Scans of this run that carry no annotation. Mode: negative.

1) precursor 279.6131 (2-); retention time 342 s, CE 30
463.2729 [26]
462.2670 [163]
279.6131 [1000]
96.9585 [330]
69.9060 [8]
69.9015 [12]

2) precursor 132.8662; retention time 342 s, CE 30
132.8662 [1000]
80.2590 [12]

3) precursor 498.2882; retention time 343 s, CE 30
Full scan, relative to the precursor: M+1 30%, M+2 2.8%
498.2878 [1000]
197.3837 [23]
55.3679 [10]
55.3646 [32]

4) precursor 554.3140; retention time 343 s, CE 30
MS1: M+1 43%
554.3137 [1000]
537.9821 [6]
280.0203 [5]
61.5933 [13]
61.5895 [35]

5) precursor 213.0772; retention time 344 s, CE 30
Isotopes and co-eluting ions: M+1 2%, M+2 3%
213.0768 [1000]
197.9906 [18]
149.1156 [94]
147.0995 [44]
142.0028 [12]
137.0454 [12]
64.9687 [126]
63.9609 [47]

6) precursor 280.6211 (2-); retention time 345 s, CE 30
465.2872 [9]
464.2826 [105]
304.2036 [9]
280.6206 [1000]
197.5271 [14]
197.5059 [39]
171.4426 [7]
164.7521 [8]
113.6505 [7]
96.9585 [197]
70.1537 [7]
63.0870 [7]
55.0929 [8]

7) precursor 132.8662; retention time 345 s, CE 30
132.8662 [1000]
96.8798 [8]

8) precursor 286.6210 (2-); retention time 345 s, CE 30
476.2809 [62]
286.6210 [1000]
263.5695 [6]
167.5691 [7]
96.9585 [118]
73.8592 [6]
71.6537 [8]

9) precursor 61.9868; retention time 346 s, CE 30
61.9868 [1000]

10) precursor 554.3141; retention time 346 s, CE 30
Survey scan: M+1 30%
554.3139 [1000]
300.1195 [35]
182.1166 [42]
123.1292 [33]

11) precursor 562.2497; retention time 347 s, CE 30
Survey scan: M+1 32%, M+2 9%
482.2929 [1000]

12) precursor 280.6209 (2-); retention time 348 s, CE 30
465.2852 [7]
464.2817 [50]
280.6208 [1000]
96.9585 [103]
70.1581 [6]
70.1531 [10]

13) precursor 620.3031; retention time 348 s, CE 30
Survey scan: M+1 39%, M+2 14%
562.2479 [51]
482.2927 [1000]

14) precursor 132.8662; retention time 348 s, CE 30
132.8662 [1000]
112.9471 [8]

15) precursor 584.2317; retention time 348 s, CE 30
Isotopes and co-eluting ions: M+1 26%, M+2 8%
584.2318 [1000]
564.0869 [21]
491.9636 [19]
464.2813 [233]
382.1081 [19]
281.1139 [17]
248.0583 [16]
172.8051 [17]
96.9586 [199]
86.9527 [18]
64.9141 [21]
63.9553 [20]

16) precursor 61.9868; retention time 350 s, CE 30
61.9868 [1000]

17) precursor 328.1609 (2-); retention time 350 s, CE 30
581.3163 [30]
529.5883 [20]
481.2978 [287]
462.6874 [21]
443.0862 [22]
379.7945 [18]
328.1609 [1000]
319.1551 [27]
318.6426 [20]
260.9927 [20]
113.0228 [37]
96.9585 [470]
85.0278 [183]
79.3633 [19]
75.0071 [413]
59.0122 [31]
57.0330 [29]

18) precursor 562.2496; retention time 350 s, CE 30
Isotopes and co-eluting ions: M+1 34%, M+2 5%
560.4948 [28]
482.2921 [1000]
368.2319 [26]
218.8639 [23]
151.9669 [23]
115.9660 [22]

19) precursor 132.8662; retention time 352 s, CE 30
132.8662 [1000]

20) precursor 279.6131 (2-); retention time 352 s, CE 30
539.3738 [30]
462.2635 [50]
279.6127 [1000]
236.9020 [48]
202.0871 [30]
200.9259 [142]
197.5512 [210]
109.3346 [30]
96.9586 [179]
91.2324 [29]
70.8512 [27]
62.9265 [28]
59.1177 [29]
58.4277 [28]
55.2194 [33]

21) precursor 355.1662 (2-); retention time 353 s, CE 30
707.7311 [73]
536.3108 [114]
535.3083 [994]
267.6525 [114]
267.1509 [1000]
193.0484 [666]
149.0595 [121]
113.0228 [554]
107.8389 [67]
99.0073 [99]
95.0121 [97]
85.8493 [71]
85.0282 [347]
71.0123 [113]
70.5797 [63]
59.0123 [135]
57.6647 [71]
55.2658 [65]

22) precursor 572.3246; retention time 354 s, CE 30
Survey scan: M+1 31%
572.3238 [1000]
504.1854 [17]
124.0059 [27]
73.0399 [12]
51.0711 [17]

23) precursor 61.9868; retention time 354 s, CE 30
61.9868 [1000]

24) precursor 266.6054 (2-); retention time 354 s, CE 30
523.4863 [9]
436.2480 [40]
266.6053 [1000]
237.2915 [10]
201.6818 [16]
148.2915 [10]
124.7604 [9]
96.9586 [78]
94.0513 [12]
91.5247 [8]
82.3122 [9]
79.9560 [14]
79.4482 [9]
79.4416 [9]

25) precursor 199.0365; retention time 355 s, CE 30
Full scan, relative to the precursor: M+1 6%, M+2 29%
181.0477 [701]
87.0067 [1000]
83.5008 [733]
67.4503 [605]
58.6847 [687]
53.1430 [630]

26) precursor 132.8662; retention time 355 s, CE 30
132.8662 [1000]
85.0619 [8]

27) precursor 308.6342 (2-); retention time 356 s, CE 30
347.8408 [14]
308.6339 [1000]
242.3251 [12]
190.5757 [12]
139.3385 [14]
96.9584 [25]
93.2200 [13]
75.5759 [11]
54.3277 [12]
51.5021 [11]

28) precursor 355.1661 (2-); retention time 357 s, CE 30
536.3126 [146]
535.3074 [851]
355.1674 [71]
267.6521 [161]
267.1502 [1000]
267.1169 [26]
193.0498 [24]
175.0233 [72]
117.0178 [22]
113.0228 [471]
103.0020 [26]
99.0073 [106]
95.0124 [81]
85.0279 [231]
75.0072 [77]
71.0121 [106]
59.4781 [21]
59.0123 [143]

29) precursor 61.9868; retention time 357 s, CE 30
61.9868 [1000]

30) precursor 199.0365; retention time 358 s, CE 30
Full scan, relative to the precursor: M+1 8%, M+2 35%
163.3481 [1000]
113.0959 [980]

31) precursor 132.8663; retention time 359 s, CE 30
132.8662 [1000]
83.9715 [10]
80.9984 [10]
59.6095 [11]

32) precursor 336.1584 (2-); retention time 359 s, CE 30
526.2524 [21]
514.5726 [24]
497.2934 [116]
479.2825 [26]
346.1108 [24]
336.1583 [1000]
133.8814 [25]
113.0226 [31]
112.0152 [52]
108.2655 [28]
98.2547 [21]
96.9584 [243]
85.0281 [105]
75.0071 [182]

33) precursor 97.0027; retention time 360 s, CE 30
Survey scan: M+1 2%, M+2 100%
97.0024 [1000]
78.9574 [752]
69.5974 [513]

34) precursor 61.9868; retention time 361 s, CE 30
61.9868 [1000]

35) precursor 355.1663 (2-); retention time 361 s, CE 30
536.3136 [207]
535.3073 [964]
360.7289 [42]
355.1667 [68]
267.6525 [80]
267.1506 [1000]
165.3141 [37]
147.4205 [38]
129.0180 [43]
119.2900 [37]
113.0230 [509]
99.0072 [72]
95.0122 [78]
85.0279 [371]
62.3859 [37]
59.0124 [224]

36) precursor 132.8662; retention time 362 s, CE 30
132.8662 [1000]
131.1605 [11]
90.9837 [9]
54.9771 [9]

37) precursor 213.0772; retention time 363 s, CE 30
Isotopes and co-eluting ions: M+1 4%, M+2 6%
213.0769 [1000]
197.9909 [11]
177.9021 [12]
149.1148 [110]
147.0997 [44]
137.0455 [13]
136.0429 [12]
93.0523 [18]
64.9687 [117]
63.9607 [39]

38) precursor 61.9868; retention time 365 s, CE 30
61.9868 [1000]

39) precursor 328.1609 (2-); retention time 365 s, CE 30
581.3154 [47]
482.3058 [27]
481.2972 [293]
328.1612 [1000]
259.4887 [22]
239.9053 [81]
238.9495 [78]
225.1418 [21]
219.1249 [21]
191.8474 [20]
172.5394 [22]
143.9096 [25]
141.9226 [26]
141.8933 [112]
133.6084 [21]
113.0226 [46]
96.9584 [475]
85.0280 [231]
78.3908 [20]
75.0072 [408]
71.0127 [33]
59.9929 [21]
57.0330 [25]
54.2594 [21]
51.1409 [21]
50.5233 [19]

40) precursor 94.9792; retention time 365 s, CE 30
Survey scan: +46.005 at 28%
94.9792 [1000]
79.9557 [594]
76.9684 [60]
64.5642 [18]
64.1246 [13]
57.3938 [15]

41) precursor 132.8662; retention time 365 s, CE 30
132.8662 [1000]
129.3369 [10]
89.7614 [11]
69.8427 [10]

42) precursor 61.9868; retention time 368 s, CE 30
61.9868 [1000]

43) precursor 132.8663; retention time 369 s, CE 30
132.8662 [1000]
74.5168 [11]
70.3246 [11]
51.1938 [10]

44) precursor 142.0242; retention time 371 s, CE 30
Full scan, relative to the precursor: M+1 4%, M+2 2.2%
142.0394 [1000]

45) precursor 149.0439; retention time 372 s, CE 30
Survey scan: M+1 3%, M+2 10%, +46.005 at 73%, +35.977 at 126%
124.4274 [708]
123.8102 [812]
106.8638 [758]
100.9280 [1000]
84.8568 [655]
84.2207 [677]
76.5972 [643]
60.6412 [824]
58.8871 [660]

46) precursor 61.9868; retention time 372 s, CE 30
61.9868 [1000]

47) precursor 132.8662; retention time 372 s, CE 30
132.8662 [1000]
116.2555 [12]
114.0440 [13]
82.8407 [11]
62.5004 [11]
58.3190 [12]
52.5437 [11]

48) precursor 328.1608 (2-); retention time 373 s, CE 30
604.7265 [31]
581.3126 [114]
557.4921 [28]
503.2242 [24]
481.2979 [328]
463.2891 [209]
403.9331 [26]
328.1606 [1000]
319.1570 [26]
312.9208 [28]
175.0240 [25]
167.6990 [29]
143.1158 [28]
141.8941 [61]
136.5786 [24]
113.0230 [58]
87.0073 [42]
85.0279 [203]
79.9560 [26]
75.0071 [414]
71.0122 [46]
69.4972 [23]
59.0125 [31]
51.3484 [27]

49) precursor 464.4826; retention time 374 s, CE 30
402.2998 [100]
116.0718 [35]
74.0232 [1000]

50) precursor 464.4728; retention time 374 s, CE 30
402.3000 [91]
400.2856 [30]
116.0716 [27]
74.0231 [1000]

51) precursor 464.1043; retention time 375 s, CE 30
402.2995 [95]
400.2844 [22]
116.0716 [32]
74.0231 [1000]

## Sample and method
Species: Homo sapiens
Instrument: Thermo Q Exactive Plus Orbitrap
Time: time point 4
Material: jejunum lumen supernatant
Method: HILIC, negative mode
This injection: factor: Time point 4
Data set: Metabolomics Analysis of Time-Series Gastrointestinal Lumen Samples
